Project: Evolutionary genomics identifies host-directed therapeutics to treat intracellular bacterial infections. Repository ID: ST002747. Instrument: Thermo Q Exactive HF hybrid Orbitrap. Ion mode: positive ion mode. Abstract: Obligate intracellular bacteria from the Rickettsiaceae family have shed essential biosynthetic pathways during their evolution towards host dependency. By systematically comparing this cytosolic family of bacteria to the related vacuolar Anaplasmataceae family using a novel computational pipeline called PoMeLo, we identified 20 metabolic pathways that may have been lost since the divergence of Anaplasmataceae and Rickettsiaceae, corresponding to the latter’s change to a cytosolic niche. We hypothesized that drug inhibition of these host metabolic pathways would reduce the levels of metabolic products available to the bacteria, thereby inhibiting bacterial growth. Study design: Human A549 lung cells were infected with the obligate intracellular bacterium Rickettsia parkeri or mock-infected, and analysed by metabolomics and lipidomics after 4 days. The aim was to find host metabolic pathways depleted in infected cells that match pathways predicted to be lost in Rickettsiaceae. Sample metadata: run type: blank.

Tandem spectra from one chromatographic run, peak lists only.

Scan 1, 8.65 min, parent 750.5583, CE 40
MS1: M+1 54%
mz	Abundance [%]
88.113	100.0

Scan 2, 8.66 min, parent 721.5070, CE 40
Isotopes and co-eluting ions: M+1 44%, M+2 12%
mz	Abundance [%]
59.061	100.0
301.807	2.5
397.277	6.2

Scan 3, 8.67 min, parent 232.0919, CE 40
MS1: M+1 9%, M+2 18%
mz	Abundance [%]
68.415	6.5
80.530	6.9
112.795	6.9
125.920	6.7
131.400	8.0
135.473	6.9
155.098	7.2
232.093	100.0

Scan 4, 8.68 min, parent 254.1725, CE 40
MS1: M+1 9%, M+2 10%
mz	Abundance [%]
98.985	14.1
194.115	100.0
254.175	28.8

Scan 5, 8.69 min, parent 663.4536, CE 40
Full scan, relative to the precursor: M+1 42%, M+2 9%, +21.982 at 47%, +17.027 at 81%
mz	Abundance [%]
57.071	60.4
91.055	4.9
91.919	3.2
92.118	3.6
102.128	4.4
147.117	8.1
214.135	3.1
231.196	3.5
233.037	6.0
241.209	3.2
251.048	14.6
284.040	3.0
301.776	5.8
327.034	3.5
327.079	100.0
356.779	4.3
383.141	77.1
439.204	91.4
495.267	58.5
551.330	71.5
607.394	57.5
663.458	17.1

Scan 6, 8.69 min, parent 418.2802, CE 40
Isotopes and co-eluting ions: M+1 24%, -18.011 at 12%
mz	Abundance [%]
50.304	9.9
55.885	10.6
88.113	100.0
90.165	10.2
107.119	11.9
301.806	12.7

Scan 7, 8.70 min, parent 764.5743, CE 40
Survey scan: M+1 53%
mz	Abundance [%]
60.082	8.4
102.128	100.0

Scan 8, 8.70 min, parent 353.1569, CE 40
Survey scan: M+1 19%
mz	Abundance [%]
85.113	2.6
171.150	2.8
223.061	2.8
353.157	100.0

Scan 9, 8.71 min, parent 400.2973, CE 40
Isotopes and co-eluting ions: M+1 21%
mz	Abundance [%]
55.933	10.7
88.113	100.0
301.802	30.7

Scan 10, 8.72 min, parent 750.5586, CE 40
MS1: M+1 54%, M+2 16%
mz	Abundance [%]
88.113	100.0

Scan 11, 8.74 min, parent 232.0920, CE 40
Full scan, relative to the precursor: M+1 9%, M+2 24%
mz	Abundance [%]
59.982	5.6
123.907	6.1
156.991	6.6
232.093	100.0

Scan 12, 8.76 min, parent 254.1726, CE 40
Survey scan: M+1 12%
mz	Abundance [%]
98.985	12.4
103.886	8.2
110.127	7.7
194.115	100.0
254.173	20.9

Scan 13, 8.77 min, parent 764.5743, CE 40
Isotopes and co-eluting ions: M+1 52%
mz	Abundance [%]
60.082	9.1
102.128	100.0

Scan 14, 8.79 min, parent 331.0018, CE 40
mz	Abundance [%]
98.985	100.0
100.989	3.5
113.060	17.2
128.881	2.8
174.993	3.5
176.990	8.3
301.795	5.8

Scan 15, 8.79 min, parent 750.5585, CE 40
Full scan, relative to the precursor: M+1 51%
mz	Abundance [%]
88.113	100.0

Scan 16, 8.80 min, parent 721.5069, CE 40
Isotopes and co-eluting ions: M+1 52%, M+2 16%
mz	Abundance [%]
59.061	100.0
301.786	3.1
397.275	3.2

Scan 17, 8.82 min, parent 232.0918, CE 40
mz	Abundance [%]
68.246	6.0
95.850	7.2
121.304	7.4
137.725	6.9
232.092	100.0

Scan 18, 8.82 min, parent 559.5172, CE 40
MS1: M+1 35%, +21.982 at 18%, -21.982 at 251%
mz	Abundance [%]
53.222	12.9
60.347	13.1
77.693	14.7
94.808	16.4
120.358	16.7
133.937	17.0
150.427	14.1
301.789	20.7
559.518	100.0

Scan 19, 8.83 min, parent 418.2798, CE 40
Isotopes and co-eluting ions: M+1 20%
mz	Abundance [%]
73.394	9.4
82.519	12.1
88.113	100.0
137.390	11.9
190.651	9.2
220.923	10.1
301.810	13.6

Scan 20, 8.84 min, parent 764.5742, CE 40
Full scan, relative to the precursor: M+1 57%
mz	Abundance [%]
60.082	9.6
102.128	100.0

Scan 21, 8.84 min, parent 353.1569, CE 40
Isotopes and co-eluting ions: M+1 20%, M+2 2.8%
mz	Abundance [%]
68.599	2.0
98.817	2.4
301.801	5.8
353.157	100.0

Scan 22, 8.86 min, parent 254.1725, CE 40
mz	Abundance [%]
89.105	10.5
179.851	8.0
194.116	100.0
204.773	8.6
223.910	9.6
254.173	25.0

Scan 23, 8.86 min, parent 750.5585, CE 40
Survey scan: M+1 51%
mz	Abundance [%]
88.113	100.0

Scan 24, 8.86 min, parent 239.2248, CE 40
mz	Abundance [%]
219.730	100.0
230.782	99.2

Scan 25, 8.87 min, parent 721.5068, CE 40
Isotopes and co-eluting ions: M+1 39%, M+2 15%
mz	Abundance [%]
59.061	100.0
301.814	2.1
397.274	3.1

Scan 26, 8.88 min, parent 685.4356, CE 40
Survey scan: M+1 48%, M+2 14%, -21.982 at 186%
mz	Abundance [%]
88.061	6.9
159.834	7.2
162.877	7.1
199.169	7.4
276.130	7.7
301.789	9.7
365.291	8.4
468.689	7.5
685.435	100.0

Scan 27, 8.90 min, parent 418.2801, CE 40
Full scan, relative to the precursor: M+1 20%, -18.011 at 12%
mz	Abundance [%]
51.429	9.9
57.849	9.6
88.113	100.0
193.313	10.2
224.968	9.2
301.788	17.4

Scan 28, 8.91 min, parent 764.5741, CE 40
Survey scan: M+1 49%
mz	Abundance [%]
60.082	8.9
102.128	100.0

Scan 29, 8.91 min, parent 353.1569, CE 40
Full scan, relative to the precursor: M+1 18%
mz	Abundance [%]
154.123	3.5
171.149	3.6
263.115	2.5
301.769	4.3
301.809	5.5
353.157	100.0

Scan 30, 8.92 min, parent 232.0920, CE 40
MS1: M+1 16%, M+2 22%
mz	Abundance [%]
65.175	6.8
80.139	6.5
104.981	5.5
154.636	6.2
232.092	100.0

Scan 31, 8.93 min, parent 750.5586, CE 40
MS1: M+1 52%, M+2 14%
mz	Abundance [%]
88.113	100.0

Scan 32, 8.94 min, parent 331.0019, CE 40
mz	Abundance [%]
69.034	4.0
98.985	100.0
105.050	2.9
113.061	18.7
116.016	2.9
174.993	5.9
176.990	9.8
301.778	6.4

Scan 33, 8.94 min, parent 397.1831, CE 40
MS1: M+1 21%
mz	Abundance [%]
63.420	3.0
86.346	3.5
89.859	3.4
107.453	3.1
164.275	3.8
179.385	3.6
301.786	4.6
397.183	100.0

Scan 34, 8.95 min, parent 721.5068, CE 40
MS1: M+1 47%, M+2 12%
mz	Abundance [%]
59.061	100.0
301.776	3.8

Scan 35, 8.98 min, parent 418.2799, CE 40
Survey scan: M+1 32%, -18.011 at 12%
mz	Abundance [%]
58.015	11.2
88.113	100.0
134.958	11.8
270.211	14.7
301.787	50.3
402.962	13.3

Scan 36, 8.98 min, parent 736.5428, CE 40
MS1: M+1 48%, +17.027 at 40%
mz	Abundance [%]
74.097	100.0
88.881	2.7
89.864	3.5
189.070	2.8
301.785	9.4
370.060	3.3

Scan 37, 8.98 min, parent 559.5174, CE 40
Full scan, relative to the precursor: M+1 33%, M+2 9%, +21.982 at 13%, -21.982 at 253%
mz	Abundance [%]
56.039	14.8
59.061	26.5
65.984	13.7
69.998	13.8
237.863	16.1
301.800	24.0
369.957	15.8
559.517	100.0

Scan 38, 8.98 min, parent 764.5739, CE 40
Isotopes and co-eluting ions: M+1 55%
mz	Abundance [%]
60.082	9.3
102.128	100.0

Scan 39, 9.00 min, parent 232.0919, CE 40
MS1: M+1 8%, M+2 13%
mz	Abundance [%]
63.656	5.6
88.780	6.5
107.451	7.1
133.680	6.3
153.990	6.1
154.925	6.3
232.092	100.0

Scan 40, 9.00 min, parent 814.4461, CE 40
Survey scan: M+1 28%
mz	Abundance [%]
91.968	38.1
232.717	42.6
301.806	80.0
814.444	100.0

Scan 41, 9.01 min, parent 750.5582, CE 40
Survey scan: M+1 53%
mz	Abundance [%]
88.113	100.0

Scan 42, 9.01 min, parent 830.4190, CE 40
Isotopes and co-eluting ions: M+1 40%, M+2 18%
mz	Abundance [%]
122.985	44.8
211.244	43.6
301.788	100.0
761.335	54.9

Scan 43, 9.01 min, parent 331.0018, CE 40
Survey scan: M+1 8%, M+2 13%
mz	Abundance [%]
69.035	3.3
88.113	3.5
98.985	100.0
113.060	16.6
174.992	6.7
176.990	10.0
189.034	3.1
203.242	2.6
252.996	2.7
301.770	4.4
301.812	8.3

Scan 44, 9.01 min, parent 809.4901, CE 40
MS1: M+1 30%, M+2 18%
mz	Abundance [%]
59.061	64.3
73.976	47.6
94.983	56.7
237.976	48.5
301.800	100.0

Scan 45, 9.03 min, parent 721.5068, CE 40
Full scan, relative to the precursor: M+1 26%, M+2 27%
mz	Abundance [%]
59.061	100.0
78.900	3.2
158.152	3.6
220.014	3.6
301.790	7.1
397.274	9.3
592.485	3.4

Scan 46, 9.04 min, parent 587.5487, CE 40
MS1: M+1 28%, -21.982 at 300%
mz	Abundance [%]
134.869	12.0
301.792	43.3
451.141	15.0
587.546	100.0

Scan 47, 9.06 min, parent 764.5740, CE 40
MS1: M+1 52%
mz	Abundance [%]
60.082	9.0
102.128	100.0

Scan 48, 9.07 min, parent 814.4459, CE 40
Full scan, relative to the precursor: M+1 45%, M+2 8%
mz	Abundance [%]
97.984	43.5
99.021	54.6
268.734	45.6
301.785	100.0
323.767	48.7
486.567	45.5

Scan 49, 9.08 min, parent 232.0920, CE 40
mz	Abundance [%]
99.077	6.7
150.844	7.1
156.166	6.2
232.092	100.0

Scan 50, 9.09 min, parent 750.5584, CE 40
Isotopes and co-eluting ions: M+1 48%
mz	Abundance [%]
88.113	100.0

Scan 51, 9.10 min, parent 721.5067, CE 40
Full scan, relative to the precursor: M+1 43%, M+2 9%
mz	Abundance [%]
59.061	100.0
301.794	4.1
397.275	3.7
645.562	2.0

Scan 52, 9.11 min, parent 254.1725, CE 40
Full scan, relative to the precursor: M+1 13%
mz	Abundance [%]
50.032	9.5
53.924	7.7
73.083	8.1
98.986	10.8
194.116	100.0
254.174	28.7

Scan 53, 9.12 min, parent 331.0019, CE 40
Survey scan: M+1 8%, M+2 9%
mz	Abundance [%]
88.053	3.3
95.079	3.0
98.985	100.0
102.128	4.2
113.060	20.5
174.993	6.6
176.990	9.0
278.186	3.7
284.688	3.1
293.352	3.2
301.788	6.6

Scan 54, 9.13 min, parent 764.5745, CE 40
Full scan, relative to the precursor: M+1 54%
mz	Abundance [%]
60.082	8.9
102.128	100.0

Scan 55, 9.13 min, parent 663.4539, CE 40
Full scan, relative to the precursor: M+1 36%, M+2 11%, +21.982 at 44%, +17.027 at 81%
mz	Abundance [%]
55.028	2.9
57.071	50.1
63.096	2.8
91.055	6.5
147.117	6.0
178.082	3.1
233.037	4.5
251.046	15.0
301.780	11.9
327.079	100.0
383.141	67.8
426.877	3.1
439.204	68.5
458.713	3.8
476.886	3.1
495.267	52.3
551.330	71.6
607.394	63.3
663.457	14.0

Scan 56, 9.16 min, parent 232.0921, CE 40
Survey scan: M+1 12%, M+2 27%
mz	Abundance [%]
92.967	5.7
127.920	6.7
130.860	5.9
131.047	5.6
196.018	6.9
232.093	100.0

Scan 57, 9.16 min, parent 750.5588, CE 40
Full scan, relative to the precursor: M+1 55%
mz	Abundance [%]
88.113	100.0

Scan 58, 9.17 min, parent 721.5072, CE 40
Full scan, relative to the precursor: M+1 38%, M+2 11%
mz	Abundance [%]
59.061	100.0
301.775	2.6
301.813	2.4

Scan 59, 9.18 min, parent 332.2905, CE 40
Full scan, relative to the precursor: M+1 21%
mz	Abundance [%]
59.061	100.0
98.985	17.5
267.277	6.6
286.320	6.0
301.802	8.1

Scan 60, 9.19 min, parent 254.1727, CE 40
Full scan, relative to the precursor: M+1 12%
mz	Abundance [%]
65.895	9.3
98.985	12.5
194.116	100.0
254.173	26.3
